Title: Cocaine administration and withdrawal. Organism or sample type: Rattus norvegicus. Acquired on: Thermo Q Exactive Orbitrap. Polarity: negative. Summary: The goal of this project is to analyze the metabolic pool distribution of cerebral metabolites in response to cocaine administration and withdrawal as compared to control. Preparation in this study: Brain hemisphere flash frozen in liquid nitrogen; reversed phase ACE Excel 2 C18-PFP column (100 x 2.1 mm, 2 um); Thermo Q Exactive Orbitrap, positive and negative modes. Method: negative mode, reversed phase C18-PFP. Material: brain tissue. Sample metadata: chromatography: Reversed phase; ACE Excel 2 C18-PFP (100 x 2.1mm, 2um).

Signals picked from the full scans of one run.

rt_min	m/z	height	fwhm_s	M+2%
3.75	997.8	3.2e4	5	-
3.75	905.2	1.1e4	3	-
3.75	589.3	8.2e3	2	-
3.75	905.8	7.8e3	7	-
3.75	283.3	7.3e3	5	-
3.76	998.2	2.8e4	2	-
3.76	755.3	2.1e4	3	-
3.76	846.3	1.8e4	2	-
3.76	997.5	1.6e4	3	-
3.76	751.5	1.5e4	2	-
3.76	785.3	7.7e3	2	-
3.76	734.0	7.0e3	2	-
3.76	957.0	6.1e3	4	-
3.77	601.1	9.9e3	2	-
3.78	802.1	2.6e4	2	-
3.78	241.1	2.4e4	2	-
3.78	641.7	1.2e4	2	-
3.79	830.9	4.1e4	3	-
3.79	820.5	2.4e4	2	-
3.79	802.7	8.9e3	4	-
3.79	872.8	7.1e3	6	-
3.79	830.7	5.6e4	4	-
3.79	973.8	5.3e4	3	12
3.79	969.2	1.0e4	3	-
3.79	664.5	9.4e3	2	-
3.80	985.1	1.3e4	3	-
3.80	430.3	8.3e3	3	-
3.81	780.1	3.4e4	2	-
3.81	589.3	7.1e3	3	-
3.82	820.1	2.4e4	2	-
3.82	491.8	8.8e3	3	-
3.82	610.7	7.6e3	3	-
3.82	789.4	7.6e3	3	-
3.82	935.9	7.3e3	4	-
3.82	434.7	7.2e3	3	-
3.83	457.2	4.8e4	2	12
3.83	994.1	7.9e3	2	-
3.83	764.8	7.4e3	4	-
3.83	943.1	6.6e3	2	-
3.84	657.4	8.9e3	2	-
3.84	887.8	2.6e4	3	-
3.84	698.2	1.9e4	3	-
3.84	532.4	1.8e4	2	-
3.84	439.3	8.1e3	4	-
3.85	987.8	4.5e4	4	-
3.85	998.9	1.5e4	4	-
3.85	281.2	1.4e4	3	-
3.85	601.4	1.1e4	2	-
3.86	999.6	2.2e4	3	-
3.86	998.6	1.4e4	4	-
3.86	708.3	9.4e3	2	-
3.86	494.2	8.3e3	2	-
3.86	249.1	6.8e3	3	-
3.87	988.2	3.0e4	4	-
3.87	987.5	2.7e4	3	-
3.87	364.2	1.3e4	2	-
3.87	599.1	1.2e4	4	-
3.87	927.4	6.7e3	3	-
3.88	762.5	3.6e4	3	-
3.88	609.9	2.4e4	2	-
3.88	749.0	2.1e4	3	13
3.88	570.3	8.3e3	2	21
3.89	650.5	2.4e4	2	-
3.89	346.1	1.6e4	2	-
3.89	363.2	6.5e3	2	-
3.89	477.4	3.0e4	2	-
3.89	813.4	1.9e4	2	-
3.89	430.4	9.6e3	3	-
3.89	499.3	9.5e3	2	20
3.90	885.8	1.1e4	4	-
3.90	983.8	7.6e3	2	-
3.90	636.4	7.1e3	4	-
3.91	697.7	7.2e3	3	-
3.92	885.1	2.5e4	3	-
3.92	250.7	1.1e4	3	-
3.92	938.5	6.1e3	2	-
3.93	647.7	4.8e4	3	-
3.93	809.5	1.3e4	4	-
3.93	373.3	7.8e3	2	-
3.93	897.3	6.9e3	2	-
3.93	269.1	6.7e3	2	-
3.94	863.7	3.7e4	1	-
3.94	586.2	1.2e4	2	-
3.94	639.3	7.8e3	3	-
3.94	150.0	6.8e3	2	-
3.94	692.5	1.6e4	2	-
3.94	483.3	8.8e3	2	-
3.94	228.2	6.9e3	3	-
3.94	991.5	6.8e3	5	-
3.95	680.3	6.3e4	2	-
3.95	543.7	9.9e3	1	-
3.95	853.5	8.3e3	2	-
3.95	852.7	7.6e3	4	-
3.96	907.1	3.4e4	3	-
3.96	974.7	1.3e4	4	-
3.96	629.6	1.3e4	3	-
3.96	584.6	1.2e4	3	-
3.97	980.7	3.9e4	3	7
3.97	975.0	2.4e4	4	-
3.97	730.9	2.3e4	2	-
3.97	834.4	2.1e4	3	-
3.97	265.1	1.7e4	3	22
3.97	991.9	9.5e3	5	-
3.97	992.5	8.7e3	5	-
3.98	669.5	2.2e4	3	-
3.98	981.2	2.0e4	3	-
3.98	670.5	1.8e4	2	-
3.98	838.0	1.0e4	3	-
3.99	242.2	1.0e4	2	-
3.99	783.6	9.9e3	2	-
3.99	274.2	1.2e4	4	-
3.99	965.4	1.1e4	3	-
4.01	862.8	2.0e4	5	-
4.01	647.0	1.6e4	2	-
4.01	896.5	1.5e4	2	-
4.01	444.3	1.4e4	2	-
4.01	298.2	8.1e3	3	-
4.01	897.1	6.3e3	3	-
4.02	863.3	3.2e4	3	-
4.02	978.4	1.5e4	3	-
4.02	850.2	1.2e4	3	14
4.02	766.8	1.0e4	2	-
4.02	847.4	6.6e3	3	-
4.03	930.5	2.9e4	3	-
4.03	281.3	6.3e3	2	-
4.04	730.3	1.3e4	2	-
4.04	697.6	1.3e4	2	-
4.04	932.6	1.2e4	2	-
4.04	698.4	9.7e3	4	-
4.04	791.4	1.2e4	4	-
4.04	282.2	8.8e3	3	-
4.04	803.7	6.8e3	4	-
4.05	794.3	1.8e4	3	-
4.05	781.0	1.8e4	2	-
4.05	442.2	1.1e4	3	-
4.05	757.8	8.7e3	2	-
4.05	940.1	6.5e3	3	-
4.06	332.1	2.0e4	2	-
4.06	776.9	1.4e4	3	-
4.06	805.7	1.3e4	2	22
4.06	941.0	9.7e3	3	25
4.06	794.7	9.1e3	5	-
4.07	845.4	1.9e4	3	-
4.07	733.7	1.2e4	3	-
4.07	253.1	1.2e4	2	-
4.07	676.3	7.9e3	4	-
4.07	939.7	6.9e3	4	-
4.07	355.3	6.1e3	2	-
4.08	827.5	3.3e4	2	-
4.08	452.4	7.4e3	2	-
4.08	565.7	6.9e3	5	-
4.09	410.4	2.1e4	2	-
4.09	155.2	1.6e4	3	-
4.09	413.3	8.5e3	3	-
4.10	271.3	1.8e4	2	-
4.10	313.2	6.3e3	3	-
4.10	706.2	8.6e3	3	-
4.10	828.4	8.2e3	2	-
4.10	829.2	8.0e3	3	-
4.10	637.2	6.4e3	3	-
4.11	531.3	2.7e4	3	15
4.11	321.3	1.0e4	2	-
4.11	593.0	8.5e3	4	-
4.11	917.1	7.5e3	4	-
4.11	552.3	7.1e3	3	-
4.11	735.6	6.9e3	3	-
4.12	984.2	9.2e3	3	-
4.12	930.0	7.3e3	4	-
4.13	444.3	4.4e4	2	-
4.13	628.9	1.6e4	2	-
4.13	880.1	1.2e4	2	-
4.13	930.3	1.1e4	3	-
4.13	762.1	6.2e3	2	-
4.13	838.7	3.2e4	2	-
4.13	274.1	3.0e4	2	-
4.13	907.0	2.5e4	3	-
4.13	819.4	2.1e4	3	-
4.13	679.8	1.8e4	2	-
4.13	141.1	1.7e4	3	-
4.13	700.6	1.7e4	3	13
4.13	696.0	1.2e4	2	-
4.13	906.1	1.2e4	3	-
4.13	442.3	1.2e4	2	-
4.13	782.6	7.0e3	3	-
4.13	297.4	6.8e3	2	-
4.13	793.2	6.3e3	3	-
4.14	906.4	3.1e4	3	-
4.14	870.1	3.1e4	3	-
4.14	594.3	2.8e4	2	-
4.14	296.5	1.6e4	2	-
4.14	681.9	1.0e4	3	-
4.14	197.1	8.6e3	3	-
4.14	294.1	7.1e3	2	-
4.14	616.2	6.4e3	2	-
4.16	768.4	1.5e4	2	-
4.16	949.8	1.3e4	2	-
4.16	432.3	6.7e3	3	-
4.17	127.1	7.5e3	2	-
4.17	466.3	1.2e4	2	-
4.17	253.2	7.6e3	3	-
